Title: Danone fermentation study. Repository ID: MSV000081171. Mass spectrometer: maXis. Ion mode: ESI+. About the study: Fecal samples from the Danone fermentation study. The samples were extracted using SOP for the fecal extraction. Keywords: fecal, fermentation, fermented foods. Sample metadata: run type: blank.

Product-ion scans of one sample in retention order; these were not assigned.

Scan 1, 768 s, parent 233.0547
strong (>30%): 105.0325 106.0365 117.9957 122.9660 149.1385 178.9882 193.9405 196.9972 198.9627 201.9277 209.0707 215.0182 216.0199 227.9638

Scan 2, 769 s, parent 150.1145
strong (>30%): 105.0338
medium (5-30%): 90.9010 95.0487 106.0366 110.0097 135.1015 136.1006

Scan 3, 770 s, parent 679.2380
strong (>30%): 337.1049 365.1366
medium (5-30%): 226.9879 338.1129 363.1098 365.0971 366.1364 367.1355 502.3753 579.4400 589.8841 624.3517
weak (<5%): 337.0578 363.6518

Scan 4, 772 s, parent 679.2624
strong (>30%): 337.1027 365.1383
medium (5-30%): 215.0195 249.0416 324.8521 336.9750 338.0515 338.1143 366.1425 468.9711 471.2140 522.9025 543.5576 609.0059

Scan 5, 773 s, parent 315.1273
strong (>30%): 149.0596
medium (5-30%): 105.0336 150.0631

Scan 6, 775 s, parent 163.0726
strong (>30%): 105.0338 163.0750
medium (5-30%): 89.0046 102.9564 118.9457 119.0842 139.9903

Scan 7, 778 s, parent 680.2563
strong (>30%): 337.1034 365.1366
medium (5-30%): 338.1102 366.1358
weak (<5%): 630.0165

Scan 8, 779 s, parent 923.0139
strong (>30%): 677.9798 789.9901 923.0150
medium (5-30%): 229.9193 247.9301 299.9193 321.9289 339.9390 433.9447 453.9541 543.9674 565.9648 678.9800 790.9927

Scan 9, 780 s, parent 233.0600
strong (>30%): 95.0854 105.0341 179.0008 181.0374 188.9269 191.9347 197.0090 204.9702 211.9455 228.0197
medium (5-30%): 100.9905 144.9921 204.9119

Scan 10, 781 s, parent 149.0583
strong (>30%): 149.0599
medium (5-30%): 105.0338
weak (<5%): 80.9936 102.0156 106.0298 113.0183 129.9507 132.0037 134.0965 135.1077
